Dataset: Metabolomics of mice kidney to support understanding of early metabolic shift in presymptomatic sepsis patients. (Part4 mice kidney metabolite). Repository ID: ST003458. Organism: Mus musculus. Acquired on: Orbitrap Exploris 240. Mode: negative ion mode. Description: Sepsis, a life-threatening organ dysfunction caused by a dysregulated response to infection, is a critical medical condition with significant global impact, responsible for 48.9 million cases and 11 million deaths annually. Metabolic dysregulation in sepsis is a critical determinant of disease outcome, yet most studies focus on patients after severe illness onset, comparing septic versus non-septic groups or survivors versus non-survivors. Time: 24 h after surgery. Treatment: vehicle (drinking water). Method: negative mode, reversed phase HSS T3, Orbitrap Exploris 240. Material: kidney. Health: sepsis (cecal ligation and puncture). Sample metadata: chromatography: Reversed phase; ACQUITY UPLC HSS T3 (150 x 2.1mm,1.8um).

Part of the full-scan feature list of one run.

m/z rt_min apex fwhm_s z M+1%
376.070 6.69 9.6e4 3 - -
332.060 6.69 9.2e4 3 - -
391.042 6.69 7.6e4 3 - -
373.129 6.69 7.1e4 3 - -
333.068 6.70 2.2e5 3 - -
358.198 6.70 1.7e5 3 - -
709.911 6.70 1.6e5 3 2 114
244.169 6.70 1.2e5 3 - -
572.256 6.70 1.2e5 3 - -
489.027 6.70 1.1e5 3 - -
458.262 6.70 9.6e4 3 - -
409.091 6.70 9.4e4 3 - -
487.109 6.70 8.7e4 3 - -
328.149 6.70 8.1e4 3 - -
494.239 6.70 7.4e4 2 - -
330.204 6.71 3.8e5 3 1 13
364.188 6.71 3.1e5 3 - -
503.180 6.71 2.2e5 3 - -
559.260 6.71 1.5e5 3 - -
444.196 6.71 1.4e5 3 - -
481.244 6.71 1.4e5 3 - -
425.163 6.71 1.3e5 3 - -
428.251 6.71 1.1e5 3 - -
440.035 6.71 1.1e5 3 - -
452.183 6.71 1.0e5 2 - -
445.267 6.71 9.2e4 3 - -
627.296 6.71 5.9e4 3 - -
542.244 6.72 1.5e5 4 - -
747.332 6.72 1.4e5 3 - -
591.265 6.72 9.6e4 3 - -
491.248 6.72 7.5e4 5 - -
521.335 6.72 7.3e4 3 - -
676.295 6.73 3.8e5 3 1 31
415.220 6.73 9.5e4 4 - -
392.183 6.73 9.4e4 5 - -
487.201 6.73 7.9e4 4 - -
387.139 6.73 7.0e4 3 - -
377.183 6.73 6.5e4 2 - -
121.030 6.74 3.5e5 3 - -
371.230 6.74 2.1e5 3 - -
328.224 6.74 1.6e5 3 - -
350.172 6.74 1.6e5 3 - -
405.251 6.74 1.3e5 3 - -
518.335 6.74 1.2e5 3 - -
461.089 6.74 1.1e5 3 - -
797.416 6.74 1.1e5 3 1 41
440.252 6.74 6.4e4 3 - -
492.197 6.75 4.2e5 3 1 23
259.130 6.75 4.2e5 3 - -
414.180 6.75 3.0e5 3 1 19
334.177 6.75 2.7e5 3 1 19
803.479 6.75 1.3e5 3 - -
207.012 6.75 1.2e5 3 - -
441.199 6.75 1.1e5 2 - -
424.209 6.75 1.1e5 3 - -
397.246 6.75 9.1e4 3 - -
452.238 6.75 8.5e4 3 - -
300.136 6.75 7.4e4 3 - -
378.203 6.75 7.3e4 8 - -
486.257 6.75 6.9e4 3 - -
374.222 6.75 6.5e4 3 - -
484.314 6.75 6.3e4 3 - -
563.297 6.75 6.0e4 3 - -
158.082 6.75 5.8e4 8 - -
357.128 6.77 2.3e5 3 - -
521.299 6.77 1.5e5 3 - -
570.276 6.77 1.3e5 3 - -
320.162 6.77 1.3e5 3 - -
458.176 6.77 1.0e5 3 - -
519.279 6.77 7.4e4 4 - -
641.313 6.77 7.2e4 3 - -
421.209 6.77 6.7e4 3 - -
550.228 6.78 3.1e5 3 - -
391.149 6.78 2.9e5 3 - -
402.021 6.78 2.8e5 3 1 25
360.193 6.78 2.3e5 3 - -
345.143 6.78 2.1e5 3 - -
560.258 6.78 1.7e5 3 - -
377.081 6.78 1.6e5 3 - -
573.235 6.78 1.3e5 3 - -
413.131 6.78 1.1e5 3 - -
372.214 6.78 9.9e4 3 - -
379.081 6.78 9.7e4 3 - -
420.083 6.78 9.0e4 3 - -
367.052 6.78 8.7e4 3 - -
168.989 6.78 7.9e4 4 - -
406.084 6.78 6.7e4 2 - -
445.068 6.78 6.4e4 3 - -
425.027 6.78 5.7e4 3 - -
549.218 6.79 3.0e5 3 - -
434.189 6.79 2.8e5 3 - -
528.316 6.79 2.6e5 3 - -
533.223 6.79 2.5e5 3 - -
371.193 6.79 1.9e5 3 - -
577.248 6.79 1.8e5 3 - -
675.364 6.79 1.7e5 3 - -
417.199 6.79 1.6e5 3 - -
471.202 6.79 1.5e5 3 - -
677.424 6.79 1.3e5 3 - -
430.177 6.79 1.2e5 3 - -
